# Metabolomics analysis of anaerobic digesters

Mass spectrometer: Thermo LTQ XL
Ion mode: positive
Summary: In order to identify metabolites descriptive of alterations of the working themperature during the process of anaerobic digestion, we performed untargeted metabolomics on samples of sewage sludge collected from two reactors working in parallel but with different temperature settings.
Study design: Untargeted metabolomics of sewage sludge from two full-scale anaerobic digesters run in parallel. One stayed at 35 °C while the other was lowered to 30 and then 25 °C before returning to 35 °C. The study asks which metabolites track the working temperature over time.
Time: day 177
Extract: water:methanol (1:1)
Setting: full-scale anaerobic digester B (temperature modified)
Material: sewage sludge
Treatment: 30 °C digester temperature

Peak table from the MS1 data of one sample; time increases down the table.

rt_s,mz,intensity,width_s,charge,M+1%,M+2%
578,212.086,2.2e4,37,-,-,-
578,193.144,7.7e3,8,-,-,-
579,104.992,9.5e4,46,-,-,-
579,203.139,9.3e4,12,-,-,-
579,165.109,8.8e4,12,-,-,-
579,286.120,3.9e4,26,-,-,-
579,274.176,1.3e4,15,-,-,-
579,364.284,1.1e4,7,-,-,-
579,180.987,1.0e4,18,-,-,-
579,324.075,9.4e3,9,-,-,-
579,311.095,9.1e3,21,-,-,-
580,240.999,3.0e4,42,-,-,-
580,98.975,1.3e4,23,-,-,-
581,105.042,2.2e4,26,-,-,-
581,289.113,1.5e4,37,-,-,-
581,65.019,1.4e4,17,-,-,-
581,524.305,1.4e4,9,-,-,-
581,146.095,7.8e3,13,-,-,-
582,60.044,4.2e5,9,-,-,-
582,96.922,1.4e4,20,-,-,-
584,165.109,1.1e5,14,-,-,-
584,158.012,3.1e4,73,-,-,-
584,194.637,1.1e4,46,-,-,-
584,406.072,8.9e3,21,-,-,-
585,326.068,4.6e4,22,-,-,-
585,288.117,1.9e4,10,-,-,-
585,346.051,1.7e4,30,-,-,-
585,104.107,1.4e4,26,-,-,-
585,286.099,1.3e4,14,-,-,-
585,151.096,1.2e4,25,-,-,-
585,222.152,1.2e4,16,-,-,-
585,79.991,1.1e4,5,-,-,-
585,551.354,1.0e4,11,-,-,-
585,332.058,2.6e5,16,-,-,-
585,88.075,1.0e5,49,-,-,-
585,370.014,3.4e4,16,-,-,-
585,286.106,3.3e4,19,-,-,-
585,316.063,3.1e4,12,-,-,-
585,310.092,2.1e4,31,-,-,-
585,343.003,2.0e4,14,-,-,-
585,435.250,1.8e4,22,-,-,-
585,83.060,1.3e4,8,-,-,-
585,214.083,1.2e4,13,-,-,-
585,290.171,1.1e4,11,-,-,-
585,198.950,8.1e3,8,-,-,-
586,262.981,1.7e4,60,-,-,-
587,204.141,2.2e4,75,-,-,-
587,307.043,1.2e4,12,-,-,-
588,164.106,4.3e4,11,-,-,-
588,81.988,3.7e4,12,-,-,-
588,334.054,2.5e4,16,-,-,-
588,112.896,2.0e4,12,-,-,-
588,299.036,1.7e4,12,-,-,-
588,382.028,1.4e4,12,-,-,-
588,124.095,1.1e4,12,-,-,-
589,349.084,3.4e4,12,-,-,-
589,260.160,2.5e4,18,-,-,-
589,507.328,1.6e4,19,-,-,-
589,327.029,1.4e4,16,-,-,-
589,72.080,1.0e4,8,-,-,-
589,221.095,9.8e3,5,-,-,-
589,362.025,8.2e3,13,-,-,-
590,308.095,4.0e5,31,1,7,-
590,305.047,1.1e5,16,-,-,-
590,326.065,5.0e4,12,-,-,-
590,593.201,2.0e4,17,-,-,-
590,333.061,2.0e4,16,-,-,-
590,364.091,1.7e4,20,-,-,-
590,354.040,1.7e4,15,-,-,-
590,177.142,1.2e4,13,-,-,-
590,220.020,1.0e4,14,-,-,-
590,304.187,1.0e4,11,-,-,-
590,378.321,8.7e3,9,-,-,-
590,398.002,8.2e3,7,-,-,-
591,60.044,3.6e5,11,-,-,-
591,322.074,6.5e4,16,-,-,-
591,189.123,3.4e4,14,-,-,-
591,218.943,1.6e4,9,-,-,-
591,611.354,1.5e4,17,-,-,-
591,202.969,1.5e4,7,-,-,-
591,156.041,1.3e4,8,-,-,-
592,120.966,2.3e5,14,-,-,-
592,144.982,8.6e3,18,-,-,-
593,325.073,7.1e4,18,-,-,-
593,246.145,1.6e4,12,-,-,-
593,391.284,1.2e4,87,-,-,-
594,130.158,5.6e4,46,-,-,-
594,178.125,3.3e4,45,-,-,-
594,197.059,3.2e4,5,-,-,-
594,224.070,3.1e4,13,-,-,-
594,247.057,2.5e4,9,-,-,-
594,165.013,1.4e4,49,-,-,-
595,620.398,2.9e4,8,-,-,-
595,609.175,2.1e4,10,-,-,-
595,480.279,7.7e3,11,-,-,-
596,123.091,1.7e5,4,-,-,-
596,263.178,9.8e4,4,-,-,-
596,449.216,4.8e4,4,-,-,-
596,363.006,2.5e4,4,-,-,-
596,274.273,2.1e4,5,-,-,-
596,656.470,1.8e4,8,-,-,-
596,286.102,1.5e4,11,-,-,-
596,268.083,1.0e4,10,-,-,-
596,306.263,1.0e4,8,-,-,-
596,146.099,9.5e3,6,-,-,-
597,165.109,2.1e5,4,-,-,-
597,164.107,6.0e4,7,-,-,-
597,144.101,2.1e4,13,-,-,-
597,164.115,2.0e4,11,-,-,-
600,361.121,1.9e4,19,-,-,-
600,150.094,1.2e4,20,-,-,-
601,605.128,2.9e5,9,1,15,15
601,630.668,2.5e4,8,-,-,-
601,146.093,1.8e4,35,-,-,-
601,401.036,1.6e4,31,-,-,-
601,79.839,1.4e4,7,-,-,-
601,503.376,1.2e4,9,-,-,-
601,598.417,1.1e4,5,-,-,-
601,324.086,1.0e4,4,-,-,-
601,622.155,4.3e5,6,1,14,13
601,307.059,2.8e4,9,-,-,-
601,286.125,2.1e4,20,-,-,-
601,546.399,1.8e4,22,-,-,-
601,286.102,1.7e4,6,-,-,-
601,306.060,1.4e4,4,-,-,-
601,82.096,1.3e4,4,-,-,-
601,194.635,8.3e3,30,-,-,-
602,303.091,3.2e4,8,-,-,-
602,303.047,3.1e4,11,-,-,-
602,303.044,2.9e4,15,-,-,-
602,303.038,2.3e4,12,-,-,-
602,414.321,1.9e4,19,-,-,-
602,320.119,1.2e4,5,-,-,-
602,269.099,8.9e3,18,-,-,-
603,268.103,6.7e4,29,-,-,-
603,458.347,2.7e4,13,-,-,-
603,320.112,2.3e4,12,-,-,-
603,643.085,1.9e4,23,-,-,-
604,320.079,1.9e4,15,-,-,-
605,303.020,1.5e4,11,-,-,-
606,165.109,1.6e5,4,-,-,-
606,164.106,5.1e4,8,-,-,-
606,286.106,4.0e4,21,-,-,-
606,321.090,3.1e4,15,-,-,-
606,370.295,2.4e4,17,-,-,-
606,320.115,2.0e4,10,-,-,-
607,362.105,1.2e4,12,-,-,-
607,83.060,1.0e4,12,-,-,-
608,79.989,2.7e5,5,-,-,-
608,303.085,5.6e4,11,-,-,-
608,303.054,4.9e4,14,-,-,-
608,268.097,3.9e4,20,-,-,-
608,164.102,2.2e4,21,-,-,-
608,286.099,1.9e4,10,-,-,-
608,286.129,1.9e4,8,-,-,-
608,229.154,1.1e4,12,-,-,-
608,285.973,9.4e3,13,-,-,-
608,269.107,8.2e3,5,-,-,-
609,303.055,3.6e4,6,-,-,-
609,288.117,3.2e4,4,-,-,-
609,104.107,1.8e4,17,-,-,-
609,325.070,1.5e4,10,-,-,-
609,242.087,1.4e4,17,-,-,-
609,502.373,2.2e4,25,-,-,-
609,114.091,1.3e4,11,-,-,-
609,193.143,8.1e3,6,-,-,-
609,77.004,7.6e3,17,-,-,-
610,189.123,3.8e4,13,-,-,-
610,343.023,1.9e4,16,-,-,-
610,164.101,1.3e4,10,-,-,-
611,165.109,2.2e5,5,-,-,-
611,222.112,1.6e4,13,-,-,-
611,269.099,1.3e4,4,-,-,-
612,343.019,2.3e4,30,-,-,-
612,378.321,8.3e3,7,-,-,-
613,341.024,3.8e5,29,-,-,-
613,64.015,3.2e5,7,-,-,-
613,303.060,1.0e5,9,1,33,-
613,164.119,1.9e4,6,-,-,-
614,166.106,1.7e5,19,-,-,-
614,164.113,6.4e4,16,-,-,-
614,570.163,3.8e4,31,1,27,-
614,164.116,2.6e4,20,-,-,-
615,165.109,2.3e5,4,1,6,-
615,330.151,1.6e4,16,-,-,-
615,164.049,1.5e4,20,-,-,-
615,164.100,1.2e4,7,-,-,-
615,164.121,8.8e3,5,-,-,-
616,325.072,4.3e4,11,-,-,-
616,277.052,2.8e4,14,-,-,-
616,342.027,2.7e4,21,-,-,-
616,382.041,2.5e4,6,-,-,-
616,326.053,2.4e4,12,-,-,-
616,146.094,2.0e4,9,-,-,-
616,56.048,8.8e3,8,-,-,-
616,449.216,8.4e4,12,-,-,-
616,279.159,2.0e4,10,-,-,-
616,391.283,9.5e3,12,-,-,-
617,479.276,1.8e4,20,-,-,-
617,124.095,1.2e4,12,-,-,-
617,260.160,1.2e4,7,-,-,-
617,286.044,8.1e3,12,-,-,-
618,286.120,6.3e4,16,-,-,-
618,164.171,1.7e4,20,-,-,-
618,571.219,1.6e4,7,-,-,-
618,177.142,1.4e4,12,-,-,-
618,77.071,8.1e3,9,-,-,-
619,101.071,6.2e4,20,-,-,-
619,281.189,4.9e4,9,-,-,-
619,378.979,2.1e4,16,-,-,-
619,450.220,2.0e4,4,-,-,-
619,118.088,1.5e4,9,-,-,-
619,164.080,1.5e4,16,-,-,-
619,246.144,1.2e4,21,-,-,-
619,553.208,1.1e4,14,-,-,-
619,214.084,8.1e3,13,-,-,-
620,268.097,4.1e4,4,1,29,28
620,567.327,1.6e4,20,-,-,-
621,165.113,3.7e5,20,1,3,-
621,176.139,3.5e5,11,-,-,-
621,165.109,2.9e5,8,1,4,-
621,181.028,7.0e4,16,-,-,-
621,246.206,3.5e4,17,-,-,-
621,226.122,1.8e4,12,-,-,-
621,204.141,1.6e4,20,-,-,-
621,150.094,1.3e4,22,-,-,-
621,138.938,1.3e4,10,-,-,-
622,158.996,6.2e4,11,-,-,-
622,130.159,5.2e4,24,-,-,-
622,263.178,4.9e4,12,-,-,-
622,523.302,1.6e4,18,-,-,-
622,305.087,1.2e4,8,-,-,-
623,192.141,6.3e4,20,-,-,-
623,164.107,5.7e4,5,-,-,-
623,219.017,4.7e4,16,-,-,-
623,609.175,4.1e4,9,-,-,-
623,171.149,4.0e4,27,-,-,-
623,158.012,2.4e4,12,-,-,-
623,288.118,2.3e4,10,-,-,-
623,268.082,1.4e4,8,-,-,-
623,114.091,1.1e4,12,-,-,-
623,158.985,7.7e3,4,-,-,-
624,136.940,1.0e5,11,-,-,-
624,286.107,3.9e4,5,-,-,-
624,286.099,1.8e4,9,-,-,-
624,384.082,1.3e4,6,-,-,-
624,140.001,9.8e4,17,-,-,-
624,268.098,5.2e4,4,-,-,-
624,81.988,3.6e4,7,-,-,-
624,370.295,1.0e4,4,-,-,-
625,196.952,3.7e4,11,-,-,-
625,178.125,2.9e4,19,-,-,-
625,116.070,2.7e4,10,-,-,-
625,278.955,1.8e4,5,-,-,-
625,199.039,1.6e4,17,-,-,-
625,82.026,1.2e4,7,-,-,-
625,391.284,1.1e4,5,-,-,-
625,260.044,1.1e4,17,-,-,-
626,325.050,4.4e5,7,-,-,-
626,363.006,6.6e4,11,-,-,-
626,88.075,6.4e4,4,-,-,-
626,170.128,3.3e4,17,-,-,-
626,327.045,2.5e4,25,-,-,-
626,212.087,2.1e4,15,-,-,-
626,450.649,2.1e4,7,-,-,-
626,222.152,1.5e4,12,-,-,-
627,546.193,3.0e4,4,-,-,-
627,297.159,2.3e4,4,-,-,-
627,96.922,1.2e4,5,-,-,-
628,277.062,3.5e5,4,1,8,-
628,165.013,1.2e5,5,-,-,-
628,593.201,9.5e4,6,1,26,-
628,568.176,6.0e4,8,-,-,-
628,325.073,5.5e4,4,-,-,-
628,240.103,3.2e4,12,-,-,-
628,375.251,2.5e4,19,-,-,-
628,310.099,2.4e4,5,-,-,-
628,419.277,2.0e4,21,-,-,-
628,551.354,1.3e4,9,-,-,-
628,173.078,1.3e4,4,-,-,-
629,140.068,2.5e5,4,-,-,-
629,310.092,1.5e5,8,-,-,-
629,239.110,1.0e5,4,-,-,-
629,239.100,9.5e4,3,-,-,-
629,261.094,4.2e4,13,-,-,-
629,261.082,4.1e4,8,-,-,-
629,222.005,3.3e4,12,-,-,-
629,156.042,2.4e4,7,-,-,-
629,268.188,1.9e4,4,-,-,-
629,366.054,1.7e4,4,-,-,-
630,299.044,1.2e5,10,-,-,-
630,239.159,2.0e4,4,-,-,-
630,239.123,1.8e4,8,-,-,-
630,239.213,1.5e4,7,-,-,-
631,347.032,8.8e4,14,-,-,-
631,218.943,1.6e4,11,-,-,-
632,477.204,6.0e4,10,-,-,-
632,369.014,4.7e4,13,-,-,-
632,381.047,3.3e4,16,-,-,-
633,239.111,8.0e4,8,-,-,-
633,239.099,6.0e4,11,-,-,-
633,341.028,3.3e4,9,-,-,-
633,625.154,2.9e4,11,-,-,-
633,262.085,2.1e4,13,-,-,-
633,239.053,1.9e4,6,-,-,-
633,84.509,1.4e4,7,-,-,-
634,499.186,6.2e4,9,-,-,-
634,521.167,5.6e4,8,-,-,-
634,543.151,3.7e4,9,-,-,-
634,65.012,2.0e4,18,-,-,-
634,590.159,1.9e4,7,-,-,-
634,460.119,1.8e4,7,-,-,-
635,447.076,2.6e5,13,1,17,-
635,529.078,1.0e5,16,1,21,-
635,82.026,8.5e4,13,-,-,-
635,239.113,5.0e4,11,-,-,-
635,269.012,2.0e4,4,-,-,-
635,173.787,1.7e4,5,-,-,-
636,611.082,5.8e4,15,-,-,-
636,331.081,3.5e4,10,-,-,-
636,121.974,1.9e4,13,-,-,-
636,283.051,1.6e4,13,-,-,-
636,268.082,1.1e4,8,-,-,-
637,186.990,8.7e4,9,-,-,-
637,268.989,4.2e4,6,-,-,-
637,693.087,2.7e4,20,-,-,-
638,186.991,1.2e5,10,-,-,-
638,271.002,8.2e4,17,-,-,-
638,187.032,2.4e4,10,-,-,-
638,186.958,2.2e4,17,-,-,-
638,186.979,2.1e4,4,-,-,-
638,93.808,1.6e4,8,-,-,-
639,268.985,3.3e4,34,-,-,-
639,268.977,2.7e4,9,-,-,-
639,451.017,1.8e4,9,-,-,-
640,269.126,1.7e4,24,-,-,-
641,186.992,1.7e5,6,-,-,-
641,187.000,1.3e5,8,-,-,-
641,188.999,7.0e4,29,-,-,-
641,408.960,3.2e4,35,-,-,-
641,254.983,2.5e4,28,-,-,-
641,198.185,2.1e4,17,-,-,-
641,350.991,2.1e4,9,-,-,-
641,105.039,1.4e4,17,-,-,-
642,246.951,3.9e4,37,-,-,-
642,66.149,2.0e4,50,-,-,-
643,598.013,3.0e4,17,-,-,-
643,186.976,2.5e4,18,-,-,-
643,61.310,2.2e4,10,-,-,-
643,410.958,1.6e4,5,-,-,-
643,107.966,1.6e4,6,-,-,-
643,680.019,1.5e4,11,-,-,-
643,283.046,1.5e4,11,-,-,-
644,515.007,4.1e5,22,-,-,-
644,187.003,5.6e4,20,-,-,-
645,568.177,2.1e4,5,-,-,-
645,186.989,1.0e5,8,-,-,-
645,326.957,4.2e4,16,-,-,-
645,186.977,2.6e4,7,-,-,-
646,351.010,2.2e4,22,-,-,-
646,308.104,1.9e4,5,-,-,-
646,90.976,1.2e4,4,-,-,-
647,270.002,4.0e5,26,-,-,-
647,186.999,1.5e5,25,-,-,-
647,434.008,9.5e4,21,-,-,-
647,269.006,8.7e4,17,-,-,-
647,186.987,5.9e4,17,-,-,-
647,426.988,3.6e4,20,-,-,-
647,285.975,2.3e4,5,-,-,-
647,658.091,2.0e4,42,-,-,-
648,146.018,4.1e5,18,1,3,-
648,186.992,1.8e5,7,-,-,-
648,82.026,8.5e4,26,-,-,-
648,268.993,7.8e4,20,-,-,-
648,679.015,7.5e4,19,-,-,-
648,516.010,7.4e4,10,-,-,-
648,186.984,5.0e4,17,-,-,-
648,292.959,4.9e4,46,-,-,-
648,187.006,4.2e4,20,-,-,-
648,187.007,4.2e4,15,-,-,-
648,268.983,3.6e4,17,-,-,-
648,186.921,3.1e4,23,-,-,-
648,181.028,2.1e4,7,-,-,-
648,194.634,1.7e4,51,-,-,-
648,311.095,1.4e4,7,-,-,-
649,597.010,1.7e5,20,-,-,-
649,244.954,1.1e5,47,-,-,-
649,106.996,5.5e4,30,-,-,-
649,187.004,4.4e4,15,-,-,-
649,106.971,3.3e4,31,-,-,-
649,104.976,3.3e4,6,-,-,-
649,353.006,3.2e4,13,-,-,-
649,268.978,3.2e4,26,-,-,-
649,105.002,2.8e4,27,-,-,-
649,268.974,2.2e4,9,-,-,-
650,325.072,3.8e4,18,-,-,-
650,186.981,2.5e4,29,-,-,-
650,419.277,2.2e4,9,-,-,-
650,187.033,1.4e4,8,-,-,-
651,82.945,4.2e4,19,-,-,-
